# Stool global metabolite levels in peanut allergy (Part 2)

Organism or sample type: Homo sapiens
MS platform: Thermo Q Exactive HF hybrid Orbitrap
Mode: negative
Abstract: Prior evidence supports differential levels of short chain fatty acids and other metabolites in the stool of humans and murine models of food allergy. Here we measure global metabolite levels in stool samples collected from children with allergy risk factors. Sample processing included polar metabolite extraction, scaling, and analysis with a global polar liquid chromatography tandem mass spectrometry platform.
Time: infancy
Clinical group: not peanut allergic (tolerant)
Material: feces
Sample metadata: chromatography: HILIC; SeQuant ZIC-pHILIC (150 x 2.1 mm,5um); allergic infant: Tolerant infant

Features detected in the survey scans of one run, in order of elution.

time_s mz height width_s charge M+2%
183 336.661 5.3e5 28 - -
183 531.300 4.6e5 16 1 -
187 298.145 3.3e5 21 - -
188 336.160 1.8e6 27 - -
188 157.123 5.9e5 13 1 -
190 245.067 5.4e5 21 2 -
190 422.175 3.8e5 14 1 -
190 243.115 3.8e5 13 2 -
192 305.119 2.3e6 17 1 -
193 272.060 3.2e5 12 1 -
195 389.270 1.3e7 15 1 2
195 287.612 3.1e6 13 2 -
195 252.573 1.9e6 12 - -
195 233.102 9.4e5 20 2 -
195 329.233 3.5e5 15 1 -
195 288.619 3.1e5 18 2 -
195 379.140 2.7e5 18 2 -
195 253.074 2.5e5 12 - -
197 211.145 6.4e5 12 1 -
197 337.167 3.9e5 27 - -
197 212.096 3.5e5 13 2 -
198 445.190 3.0e5 16 1 -
200 213.104 4.2e5 22 - -
200 187.007 3.3e5 12 - -
201 246.075 2.7e6 14 2 -
201 141.091 1.1e6 10 - -
203 253.064 2.9e6 12 2 -
203 391.285 1.1e6 12 1 -
203 93.033 9.4e5 14 - -
203 231.052 6.8e5 11 - -
203 153.019 4.7e5 11 - -
203 443.174 2.8e5 25 - -
203 159.102 2.7e5 11 - -
205 234.110 3.8e7 11 2 -
205 469.226 1.7e6 11 1 -
205 164.977 1.3e6 9 - -
205 262.620 1.3e6 13 2 -
205 175.097 1.2e6 9 - -
205 263.129 1.1e6 12 2 -
205 151.039 1.0e6 11 - -
205 194.988 5.2e5 9 - -
205 236.133 5.0e5 13 2 -
205 408.159 4.2e5 13 1 -
205 247.083 4.1e5 16 2 -
205 272.129 3.9e5 11 1 -
205 227.071 3.3e5 13 - -
207 199.076 2.6e7 13 1 1
207 269.151 4.1e6 8 1 2
207 611.380 3.2e6 11 1 9
207 220.097 1.1e6 10 1 -
207 345.164 8.8e5 13 2 -
207 239.128 7.9e5 9 1 -
207 215.002 5.4e5 11 - -
207 243.171 4.9e5 9 - -
207 399.148 4.8e5 9 1 -
207 220.061 4.3e5 10 - -
207 514.284 2.5e5 13 1 -
209 235.117 2.2e8 10 2 -
209 471.242 1.6e7 8 1 3
209 188.074 8.4e6 10 1 3
209 236.115 7.2e6 10 2 -
209 113.006 1.0e6 6 - -
209 112.962 9.8e5 6 - -
209 216.070 6.8e5 10 - -
209 344.157 6.3e5 15 2 -
209 327.652 4.0e5 10 2 -
209 533.242 3.9e5 8 - -
209 405.115 2.8e5 8 - -
211 405.265 4.6e7 10 1 2
211 182.045 1.1e7 10 1 -
211 68.995 8.6e6 8 - -
211 327.120 4.1e6 10 1 -
211 112.963 2.2e6 6 - -
211 467.156 1.2e6 10 2 -
211 254.072 9.2e5 12 2 -
211 235.054 7.7e5 14 - -
211 129.055 5.6e5 10 - -
211 194.045 5.3e5 8 - -
211 221.083 4.6e5 8 2 -
211 186.113 4.5e5 10 - -
211 296.617 3.6e5 10 - -
211 192.062 3.5e5 12 - -
211 303.218 3.5e5 10 - -
211 112.700 2.9e5 8 - -
211 201.113 2.7e5 10 - -
211 957.504 2.7e5 10 - -
213 112.984 3.5e8 13 1 -
213 174.985 8.0e6 11 1 -
213 407.280 5.4e6 8 1 4
213 165.978 1.3e6 8 - -
213 627.375 1.3e6 10 1 5
213 149.060 1.2e6 10 - -
213 206.082 1.0e6 8 1 -
213 229.155 9.4e5 10 1 -
213 242.106 8.3e5 10 2 -
213 255.135 8.0e5 8 - -
213 274.150 7.1e5 8 2 -
213 271.626 5.3e5 10 - -
213 300.351 5.1e5 17 - -
213 387.138 3.4e5 8 2 -
